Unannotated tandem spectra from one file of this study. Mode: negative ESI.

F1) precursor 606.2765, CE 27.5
>50%: 61.988.

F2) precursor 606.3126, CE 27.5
>50%: 61.988.

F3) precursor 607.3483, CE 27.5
<10%: 280.236. >50%: 59.014; 279.233.

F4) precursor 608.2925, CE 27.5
<10%: 59.014. >50%: 61.988.

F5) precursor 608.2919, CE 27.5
<10%: 283.024; 285.040. >50%: 61.988.

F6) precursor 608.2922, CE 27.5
>50%: 61.988.

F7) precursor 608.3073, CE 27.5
>50%: 61.988.

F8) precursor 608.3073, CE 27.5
<10%: 59.014. >50%: 61.988.

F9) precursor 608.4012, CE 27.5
<10%: 255.029; 283.025; 285.040; 447.093. >50%: 61.988.

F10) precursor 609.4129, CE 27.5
<10%: 195.138; 223.133; 283.025; 294.215. 10-50%: 95.050; 246.123; 315.194; 609.414. >50%: 278.113; 293.212.

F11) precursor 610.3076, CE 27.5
>50%: 61.988.

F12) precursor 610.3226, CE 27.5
>50%: 61.988.

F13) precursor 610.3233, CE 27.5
<10%: 59.014; 78.959; 123.045; 152.996; 284.028; 285.037; 448.099. >50%: 61.988.

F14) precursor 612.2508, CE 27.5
>50%: 61.988.

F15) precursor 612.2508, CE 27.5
>50%: 61.988.

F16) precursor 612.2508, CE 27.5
<10%: 256.033; 283.025; 284.029; 285.035; 286.042; 287.045; 448.096; 449.096; 450.101. >50%: 61.988.

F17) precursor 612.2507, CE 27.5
<10%: 135.045. >50%: 61.988.

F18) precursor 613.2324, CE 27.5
<10%: 99.009; 100.933; 116.921; 226.965; 277.217; 577.212; 613.232. 10-50%: 99.926; 116.928. >50%: 115.921.

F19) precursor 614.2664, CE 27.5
>50%: 61.988.

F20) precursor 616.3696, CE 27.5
<10%: 71.044; 78.959; 179.107; 197.117; 255.233; 553.374. >50%: 61.988.

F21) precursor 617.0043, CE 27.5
10-50%: 174.992; 301.026; 332.982; 374.992; 474.993; 556.983. >50%: 59.014; 159.015; 217.003; 317.004.

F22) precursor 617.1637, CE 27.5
<10%: 59.014; 61.988; 125.024; 258.085; 299.092; 420.138. 10-50%: 213.092; 281.082. >50%: 257.082; 419.134.

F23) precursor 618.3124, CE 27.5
<10%: 69.185; 69.189. >50%: 61.988.

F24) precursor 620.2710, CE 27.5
>50%: 61.988.

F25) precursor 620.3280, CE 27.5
>50%: 61.988.

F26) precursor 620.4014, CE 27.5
<10%: 78.959; 81.934; 129.937; 152.995; 255.232. >50%: 61.988.

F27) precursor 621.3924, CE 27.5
<10%: 61.988; 112.022; 123.045; 391.227. 10-50%: 78.959; 245.190; 277.217; 325.202. >50%: 289.180; 307.192.

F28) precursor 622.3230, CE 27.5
>50%: 61.988.

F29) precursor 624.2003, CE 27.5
<10%: 108.020; 126.031; 271.024; 283.087; 299.019; 301.036; 463.087. 10-50%: 133.016. >50%: 150.042; 282.084.

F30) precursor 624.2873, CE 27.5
>50%: 61.988.

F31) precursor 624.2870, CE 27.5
>50%: 61.988.

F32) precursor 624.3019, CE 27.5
>50%: 61.988.

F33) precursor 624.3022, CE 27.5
>50%: 61.988.

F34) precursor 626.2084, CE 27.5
>50%: 61.988.

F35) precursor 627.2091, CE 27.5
<10%: 452.150; 481.149; 496.169; 540.166; 552.195. 10-50%: 61.988; 495.168; 551.193; 595.183. >50%: 627.209.

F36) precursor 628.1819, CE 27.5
>50%: 61.988.

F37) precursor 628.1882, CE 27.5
>50%: 61.988.

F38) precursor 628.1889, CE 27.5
<10%: 241.087. >50%: 61.988.

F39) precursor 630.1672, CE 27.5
>50%: 61.988.

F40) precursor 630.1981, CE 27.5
>50%: 61.988.

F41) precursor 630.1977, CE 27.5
<10%: 69.160. >50%: 61.988.

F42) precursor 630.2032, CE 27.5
>50%: 61.988.

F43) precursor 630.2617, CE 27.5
>50%: 61.988.

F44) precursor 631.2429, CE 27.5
<10%: 295.357; 476.357. 10-50%: 61.988; 75.009; 78.959; 99.926; 117.019; 152.996; 277.218. >50%: 116.929.

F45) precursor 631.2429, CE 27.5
<10%: 295.357; 476.357. 10-50%: 61.988; 75.009; 78.959; 99.926; 117.019; 152.996; 277.218. >50%: 116.929.

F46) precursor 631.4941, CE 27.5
<10%: 61.988; 278.220; 478.360; 627.729. >50%: 277.217.

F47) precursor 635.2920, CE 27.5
<10%: 59.014; 61.988; 89.024. 10-50%: 60.993. >50%: 88.988.

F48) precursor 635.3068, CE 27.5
<10%: 60.993; 87.009; 88.004; 106.042; 108.021; 411.254; 543.349. 10-50%: 88.988; 561.358. >50%: 89.024.

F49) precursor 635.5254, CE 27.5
<10%: 59.014; 68.996; 112.986; 152.996; 255.233; 280.236. 10-50%: 61.988; 70.065; 78.959. >50%: 279.233.

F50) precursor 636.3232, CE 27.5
>50%: 61.988.

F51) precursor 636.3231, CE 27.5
>50%: 61.988.

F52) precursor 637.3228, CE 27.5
<10%: 97.030; 111.082; 123.045; 165.128; 310.211. 10-50%: 59.014; 61.988; 197.119; 291.197. >50%: 309.207.

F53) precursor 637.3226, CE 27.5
<10%: 61.988; 165.128; 247.206; 292.199; 310.211. 10-50%: 59.014; 291.197. >50%: 309.207.

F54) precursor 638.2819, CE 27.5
>50%: 61.988.

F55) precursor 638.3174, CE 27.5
>50%: 61.988.

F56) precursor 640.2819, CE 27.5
<10%: 211.134; 447.124; 479.150. >50%: 61.988.

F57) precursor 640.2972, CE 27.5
<10%: 211.134. >50%: 61.988.

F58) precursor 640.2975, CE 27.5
<10%: 211.134. >50%: 61.988.

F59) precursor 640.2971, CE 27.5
<10%: 211.134. >50%: 61.988.

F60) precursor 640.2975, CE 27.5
<10%: 211.134. >50%: 61.988.

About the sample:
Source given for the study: Bletilla striata
Acquired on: Q Exactive
Data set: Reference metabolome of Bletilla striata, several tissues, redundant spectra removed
